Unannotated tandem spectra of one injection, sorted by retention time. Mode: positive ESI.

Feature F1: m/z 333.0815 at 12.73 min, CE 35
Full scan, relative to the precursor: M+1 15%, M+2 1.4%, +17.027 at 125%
127.026:3 153.115:2 171.012:100 314.954:16

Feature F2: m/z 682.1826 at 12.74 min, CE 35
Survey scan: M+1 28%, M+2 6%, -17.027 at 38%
315.187:8 325.046:4 332.117:7 332.821:43 349.243:18 349.943:100 493.453:5 494.474:10 518.572:2 663.150:7 664.225:17

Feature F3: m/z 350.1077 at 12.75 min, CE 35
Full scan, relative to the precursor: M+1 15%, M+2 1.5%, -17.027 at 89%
171.091:14 180.100:3 315.061:3 332.213:26 332.879:100

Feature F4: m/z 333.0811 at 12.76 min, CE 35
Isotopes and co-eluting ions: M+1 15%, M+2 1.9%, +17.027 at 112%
127.053:3 171.050:100 314.973:13

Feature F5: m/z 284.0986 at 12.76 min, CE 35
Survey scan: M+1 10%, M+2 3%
152.099:100

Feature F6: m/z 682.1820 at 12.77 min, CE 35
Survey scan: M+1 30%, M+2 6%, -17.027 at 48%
315.062:8 324.912:3 332.220:11 332.847:39 349.153:21 349.886:100 493.806:7 494.667:9 511.219:2 663.239:3 663.869:12 664.590:10

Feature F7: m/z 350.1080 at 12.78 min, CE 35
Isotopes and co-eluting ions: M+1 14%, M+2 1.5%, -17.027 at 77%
171.061:11 180.063:3 315.087:2 332.751:100

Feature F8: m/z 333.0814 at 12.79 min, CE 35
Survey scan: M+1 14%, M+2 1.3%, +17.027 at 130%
127.087:3 153.129:2 171.154:100 314.986:15

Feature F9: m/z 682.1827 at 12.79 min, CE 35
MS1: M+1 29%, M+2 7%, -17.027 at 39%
315.061:7 325.000:3 332.186:10 332.923:41 349.779:100 493.216:2 494.068:4 494.741:4 518.861:3 663.144:8 664.310:13 666.466:4

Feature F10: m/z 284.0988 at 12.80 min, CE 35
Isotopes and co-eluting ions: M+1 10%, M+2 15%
152.021:100 265.205:2

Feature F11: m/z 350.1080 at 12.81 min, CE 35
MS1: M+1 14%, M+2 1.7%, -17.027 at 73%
171.054:11 180.144:3 315.054:2 331.242:2 332.716:100

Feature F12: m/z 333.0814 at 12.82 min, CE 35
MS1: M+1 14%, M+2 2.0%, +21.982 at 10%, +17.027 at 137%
127.047:3 153.048:2 171.007:100 314.963:15

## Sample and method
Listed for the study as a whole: Jatropha curcas, blank sample
Mass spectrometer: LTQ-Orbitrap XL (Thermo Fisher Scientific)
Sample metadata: dev stage: stage 2; tissue: fruit; organism: Jatropha curcas
Study: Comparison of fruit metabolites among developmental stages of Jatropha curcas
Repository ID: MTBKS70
